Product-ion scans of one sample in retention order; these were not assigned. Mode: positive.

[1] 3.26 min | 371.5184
dominant (>50%): 280.780, 187.147, 288.724, 364.941, 252.920, 287.895, 298.926, 348.738, 354.150, 360.008, 352.918, 286.921, 330.677 | intermediate (15-50%): 334.007, 347.130, 340.964, 136.919, 241.941, 290.929, 321.025, 123.079, 123.118

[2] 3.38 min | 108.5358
dominant (>50%): 87.004, 96.008 | intermediate (15-50%): 99.012

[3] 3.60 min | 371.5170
dominant (>50%): 360.010, 351.052 | intermediate (15-50%): 346.958, 320.228, 369.009, 276.987, 230.033, 274.996, 358.011, 268.942, 96.089, 201.009, 229.941, 257.206, 349.004, 313.939, 316.946, 346.889, 227.936, 279.750, 305.171, 338.985

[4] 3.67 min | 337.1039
dominant (>50%): 337.108 | minor (<15%): 241.007, 236.962, 313.086, 290.901, 193.003, 214.898, 200.841, 298.164, 252.892, 245.071, 335.030, 319.044, 334.904, 178.004, 278.093, 310.883, 316.997, 282.847, 314.961

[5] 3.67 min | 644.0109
dominant (>50%): 644.012 | minor (<15%): 641.003, 552.872, 571.886, 442.969, 491.522, 514.959, 416.819, 262.968, 570.528, 304.856, 370.884, 508.884, 390.041, 278.908, 431.447, 357.228, 517.966, 428.892, 479.061, 572.954, 312.958

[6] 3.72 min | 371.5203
dominant (>50%): 248.063, 315.674, 299.076, 284.963, 351.001, 354.229, 163.002, 120.975, 247.934, 256.002, 260.986, 132.883, 282.935, 294.962 | intermediate (15-50%): 314.981, 358.977, 328.944, 349.221, 300.908, 331.225, 323.218, 194.863

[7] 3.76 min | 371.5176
dominant (>50%): 247.931, 360.009, 297.682, 361.020, 284.940, 270.950, 359.423, 192.980, 243.939, 277.100 | intermediate (15-50%): 93.064, 311.932, 120.977, 281.145, 299.112, 291.026, 328.934, 339.751, 338.946, 246.984, 341.235, 149.058

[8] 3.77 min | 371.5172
dominant (>50%): 360.017, 276.993, 299.956, 353.713 | intermediate (15-50%): 360.999, 230.946, 258.097, 261.904, 312.204, 339.979, 250.210, 351.293, 228.990, 297.082, 319.734, 327.025, 357.833, 358.011, 241.002, 360.185, 340.110, 181.951

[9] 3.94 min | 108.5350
dominant (>50%): 87.003 | intermediate (15-50%): 90.900, 96.005 | minor (<15%): 90.942

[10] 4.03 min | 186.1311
dominant (>50%): 163.113, 186.133 | intermediate (15-50%): 181.123 | minor (<15%): 164.116, 149.130, 82.028, 75.028, 163.004, 110.021, 175.970, 125.966, 119.968, 181.948, 89.039, 114.971, 146.962, 143.992, 145.094

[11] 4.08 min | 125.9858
dominant (>50%): 84.958 | intermediate (15-50%): 113.039

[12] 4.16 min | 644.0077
dominant (>50%): 644.011 | intermediate (15-50%): 640.981 | minor (<15%): 456.817, 318.938, 321.198, 347.996, 136.073, 604.081, 252.929, 264.894, 348.776, 528.875, 220.920, 599.690, 258.997, 428.450, 566.982, 470.864, 597.422, 579.065, 581.969, 605.063

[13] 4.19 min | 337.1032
dominant (>50%): 337.105 | intermediate (15-50%): 237.997 | minor (<15%): 131.003, 309.876, 288.135, 196.948, 199.176, 219.007, 272.909, 331.205, 138.964, 195.037, 264.930, 278.041, 204.899, 258.026, 289.878

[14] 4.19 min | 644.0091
dominant (>50%): 644.009 | intermediate (15-50%): 641.000 | minor (<15%): 469.898, 342.846, 375.211, 300.896, 491.897, 384.025, 409.333, 547.884, 227.154, 485.828, 351.829, 416.883, 484.959, 458.355, 491.425, 543.381, 360.852, 634.962, 441.228, 498.873

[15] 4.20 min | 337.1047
dominant (>50%): 337.104 | minor (<15%): 279.123, 247.054, 335.249, 311.141, 269.958, 304.020, 313.210, 304.940, 290.899, 294.884, 269.240, 316.970, 319.289, 99.983, 290.976

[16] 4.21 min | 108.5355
dominant (>50%): 97.024, 87.002, 96.009, 86.005, 96.095, 105.011

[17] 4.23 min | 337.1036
dominant (>50%): 337.105 | intermediate (15-50%): 275.008, 275.138 | minor (<15%): 219.020, 299.730, 256.969, 302.890, 229.996, 192.052, 252.956, 277.322, 335.064, 289.048, 294.871, 296.986, 223.063, 245.933, 284.989, 298.032, 260.944, 266.058, 247.890

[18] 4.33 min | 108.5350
dominant (>50%): 87.003, 96.009 | intermediate (15-50%): 106.036, 86.006, 90.903, 98.012

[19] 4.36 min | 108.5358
dominant (>50%): 98.511 | intermediate (15-50%): 106.522 | minor (<15%): 96.009, 105.015, 97.512, 86.002, 89.505

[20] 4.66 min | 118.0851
dominant (>50%): 118.087 | minor (<15%): 108.009, 78.976

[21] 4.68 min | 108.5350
dominant (>50%): 98.511 | minor (<15%): 87.004, 95.505

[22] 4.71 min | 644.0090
dominant (>50%): 644.014 | intermediate (15-50%): 622.018 | minor (<15%): 640.902, 378.162, 567.718, 459.237, 446.901, 476.385, 421.893, 526.477, 546.920, 540.155, 212.976, 641.000, 526.908, 553.392, 465.210, 259.246, 364.871, 374.926, 608.242, 432.863

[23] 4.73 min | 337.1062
dominant (>50%): 337.104 | minor (<15%): 258.951, 221.092, 175.005, 265.081, 230.924, 310.940, 257.156, 289.865, 321.960, 236.897, 283.952, 311.909, 198.929, 267.949, 320.983, 324.328, 295.842, 334.955

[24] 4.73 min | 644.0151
dominant (>50%): 644.011 | minor (<15%): 459.733, 368.871, 516.940, 312.918, 230.200, 398.785, 462.519, 585.765, 595.377, 262.945, 405.330, 562.670, 602.026, 377.955, 472.676, 459.880, 601.977, 464.964, 559.944, 472.938, 510.977

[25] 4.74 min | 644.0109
dominant (>50%): 644.008 | intermediate (15-50%): 525.384, 537.046 | minor (<15%): 513.466, 554.328, 545.959, 573.123, 451.829, 465.959, 598.855, 174.959, 347.913, 475.577, 596.137, 225.079, 289.945, 344.774, 429.798, 496.898, 514.883, 540.008, 617.913

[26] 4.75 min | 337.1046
dominant (>50%): 337.106 | minor (<15%): 290.989, 158.129, 267.003, 266.970, 83.084, 174.996, 154.931, 296.156, 273.007, 277.790, 279.936, 274.999, 292.058, 231.007, 296.134, 304.879, 314.884, 322.173, 116.986, 193.209, 236.002

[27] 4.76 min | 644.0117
dominant (>50%): 644.015 | minor (<15%): 504.720, 389.038, 516.958, 340.805, 190.012, 523.003, 530.827, 518.009, 602.977, 242.941, 243.863, 375.952, 519.013, 554.019, 401.982, 471.495, 542.883, 330.977, 614.178, 481.970, 486.427

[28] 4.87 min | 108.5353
dominant (>50%): 98.511 | intermediate (15-50%): 87.003 | minor (<15%): 105.518, 88.523, 97.428, 97.499, 97.515, 103.520, 97.912

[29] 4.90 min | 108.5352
dominant (>50%): 87.002, 96.007

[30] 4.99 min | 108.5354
dominant (>50%): 98.511 | minor (<15%): 89.504, 104.994, 96.009, 106.519, 98.008

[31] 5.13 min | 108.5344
dominant (>50%): 87.005 | intermediate (15-50%): 101.027, 105.025

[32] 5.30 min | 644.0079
dominant (>50%): 644.009 | intermediate (15-50%): 573.487 | minor (<15%): 622.032, 301.928, 641.019, 579.027, 545.987, 556.875, 332.909, 370.913, 559.047, 600.789, 344.392, 443.163, 501.997, 203.174, 471.404, 272.910, 518.009, 568.377, 593.989, 221.148

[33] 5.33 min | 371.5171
dominant (>50%): 369.026, 266.933, 310.973, 369.294, 360.006, 120.006, 326.119, 349.992, 206.981 | intermediate (15-50%): 338.014, 196.986, 260.059, 184.836, 306.886, 336.113, 201.168, 247.924, 269.939, 275.053, 314.177, 353.878, 243.939

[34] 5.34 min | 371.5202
dominant (>50%): 349.004, 271.934, 333.057, 282.016, 148.034, 319.147, 334.381, 329.195, 331.019, 341.172, 249.979, 281.104, 292.942, 348.734, 206.976, 290.966, 149.012, 367.005, 257.012, 269.319, 308.969, 361.993

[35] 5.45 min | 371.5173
dominant (>50%): 360.003, 306.985, 221.099, 226.201, 228.958, 310.986, 147.064, 319.926, 296.928, 142.020, 145.004, 267.943, 358.007 | intermediate (15-50%): 241.273, 324.948, 241.913, 349.015, 353.178, 260.787, 314.926, 362.669, 288.903

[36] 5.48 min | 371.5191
dominant (>50%): 350.015, 319.004, 286.816, 308.908, 306.859, 339.157, 267.013, 319.115, 99.043, 338.017, 294.974, 330.963, 347.999, 138.991, 220.042, 249.059 | intermediate (15-50%): 332.961, 354.279, 322.052, 360.010, 228.883, 348.991

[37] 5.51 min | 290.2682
dominant (>50%): 290.269 | intermediate (15-50%): 242.248 | minor (<15%): 201.015, 250.152, 192.064, 197.034, 288.293, 255.001, 264.980, 197.014, 243.975, 196.903, 272.266, 245.985, 158.999, 241.755, 123.113, 161.094, 243.237

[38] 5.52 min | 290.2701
dominant (>50%): 290.270 | intermediate (15-50%): 242.248 | minor (<15%): 122.076, 288.290, 209.029, 243.250, 245.989, 249.074, 264.115, 258.971, 260.943, 193.964, 246.853, 84.957, 236.012, 127.024, 229.987, 215.022, 246.078, 202.985, 268.925, 118.081

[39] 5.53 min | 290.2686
dominant (>50%): 290.268 | minor (<15%): 242.252, 221.974, 243.239, 244.959, 282.086, 220.054, 158.926, 175.029, 187.069, 213.051, 171.002, 259.123, 230.898, 250.964, 254.992, 242.883, 288.286, 273.228, 188.058, 245.047, 288.161

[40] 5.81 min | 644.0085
dominant (>50%): 644.007 | intermediate (15-50%): 641.543, 507.921 | minor (<15%): 556.658, 485.387, 518.312, 569.440, 622.007, 593.465, 244.915, 358.952, 619.418, 522.699, 540.874, 618.586, 599.065, 332.946, 550.445, 321.943, 413.951, 490.940, 541.272

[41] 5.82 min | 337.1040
dominant (>50%): 337.106 | minor (<15%): 256.997, 285.922, 281.983, 288.143, 294.955, 120.081, 286.123, 259.120, 299.883, 126.970, 309.931, 251.921, 307.043, 317.117, 292.992, 319.023, 158.927, 269.006, 308.908, 320.224, 245.087

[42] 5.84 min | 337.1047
dominant (>50%): 337.105 | minor (<15%): 331.226, 154.017, 175.023, 294.940, 287.085, 266.897, 165.082, 156.188, 318.996, 237.957, 278.071, 182.977, 299.247, 298.989, 179.976, 333.734, 201.160, 296.000, 335.336, 211.982, 202.997

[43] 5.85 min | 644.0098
dominant (>50%): 644.014 | intermediate (15-50%): 407.754, 286.937 | minor (<15%): 621.393, 640.980, 602.037, 518.258, 195.903, 507.824, 384.897, 421.159, 552.835, 142.026, 306.822, 342.837, 379.899, 594.872, 504.743, 571.155, 312.931, 587.045, 209.098

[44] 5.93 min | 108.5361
dominant (>50%): 105.015, 106.034, 96.004 | intermediate (15-50%): 105.975

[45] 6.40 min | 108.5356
dominant (>50%): 87.004 | intermediate (15-50%): 96.008, 97.007 | minor (<15%): 99.947

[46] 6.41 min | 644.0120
dominant (>50%): 644.009 | minor (<15%): 356.665, 641.018, 286.910, 258.801, 538.551, 557.237, 374.740, 331.899, 595.038, 244.906, 313.116, 438.800, 210.950, 337.102, 488.791, 642.365, 294.834, 550.941, 562.408, 586.909, 602.018

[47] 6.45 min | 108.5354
dominant (>50%): 98.511 | minor (<15%): 86.999, 97.514, 96.012, 104.032, 98.661

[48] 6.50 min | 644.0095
dominant (>50%): 644.016 | intermediate (15-50%): 575.470, 358.342, 552.719 | minor (<15%): 416.758, 437.038, 472.756, 625.201, 268.944, 337.088, 520.860, 584.279, 620.995, 562.031, 139.046, 576.970, 446.999, 567.820, 276.806, 339.003, 582.801, 600.816

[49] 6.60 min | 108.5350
dominant (>50%): 97.990, 90.900, 105.014, 87.005

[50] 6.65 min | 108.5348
dominant (>50%): 87.004, 105.012

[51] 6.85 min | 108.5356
dominant (>50%): 96.009 | intermediate (15-50%): 99.004, 105.011, 87.003

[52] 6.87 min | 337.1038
dominant (>50%): 337.104 | minor (<15%): 313.835, 308.812, 286.945, 335.278, 226.906, 295.045, 307.156, 296.951, 266.928, 273.957, 264.034, 306.904, 74.929, 322.125, 248.849

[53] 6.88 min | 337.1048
dominant (>50%): 337.105 | minor (<15%): 296.869, 164.980, 231.101, 107.084, 257.953, 177.006, 293.941, 307.108, 267.992, 296.938, 316.989, 108.084, 327.092, 109.099, 217.992, 248.995, 272.964, 271.057, 294.251, 92.054, 138.057

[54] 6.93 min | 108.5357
dominant (>50%): 96.008, 87.004 | intermediate (15-50%): 104.036, 95.014, 99.013

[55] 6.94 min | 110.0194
dominant (>50%): 87.003, 98.011, 87.024, 96.009 | intermediate (15-50%): 99.013

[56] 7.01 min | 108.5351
dominant (>50%): 98.512 | minor (<15%): 97.522, 96.009, 87.003, 96.516, 98.011

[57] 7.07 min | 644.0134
dominant (>50%): 644.008 | intermediate (15-50%): 640.904, 232.083 | minor (<15%): 419.239, 194.960, 271.121, 399.967, 338.099, 619.594, 474.046, 626.849, 455.844, 588.105, 89.060, 371.894, 506.036, 532.947, 499.853, 140.057, 306.983, 580.360, 610.278

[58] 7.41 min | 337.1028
dominant (>50%): 337.104 | minor (<15%): 212.976, 135.114, 296.145, 313.207, 316.213, 306.949, 328.927, 145.052, 275.043, 308.119, 316.063, 219.974, 250.886, 272.936, 311.883, 313.379, 258.169, 96.057, 202.955, 220.941, 266.973

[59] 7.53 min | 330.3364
dominant (>50%): 330.336 | intermediate (15-50%): 312.321 | minor (<15%): 149.057, 230.935, 150.058, 326.033, 302.947, 203.969, 203.912, 177.155, 173.128, 307.219, 309.141, 222.834, 278.016, 284.935, 300.920, 216.043, 87.080, 180.932, 282.886, 187.904

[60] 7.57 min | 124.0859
dominant (>50%): 124.086 | intermediate (15-50%): 113.953 | minor (<15%): 84.954

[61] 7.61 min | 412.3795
dominant (>50%): 412.377 | intermediate (15-50%): 312.292, 255.226 | minor (<15%): 100.078, 247.959, 392.745, 410.184, 355.203, 172.945, 166.904, 314.291, 354.203, 255.188, 320.204, 371.266, 199.109, 241.956, 147.120, 243.033, 277.993, 384.888, 389.233

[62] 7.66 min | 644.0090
dominant (>50%): 644.014 | minor (<15%): 625.984, 474.782, 478.867, 244.828, 459.128, 509.657, 605.559, 621.106, 252.271, 252.929, 341.819, 515.104, 555.105, 210.891, 329.149, 369.391, 426.236, 516.848, 238.079, 408.954, 479.751

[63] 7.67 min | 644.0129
dominant (>50%): 573.122, 502.984, 635.947, 126.054, 304.754, 554.894, 123.114, 430.941, 592.290, 335.072, 459.199, 528.972, 642.419, 626.262 | intermediate (15-50%): 423.788, 484.786, 358.973, 493.016, 277.136, 112.040, 545.857, 383.015

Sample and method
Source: Homo sapiens
Acquired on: maXis
Sample: a blank or control run
Material: sputum
Method: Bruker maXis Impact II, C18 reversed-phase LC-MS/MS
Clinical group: cystic fibrosis
Extract: ethyl acetate and methanol
Study: Longitudinal CF Sputum Samples
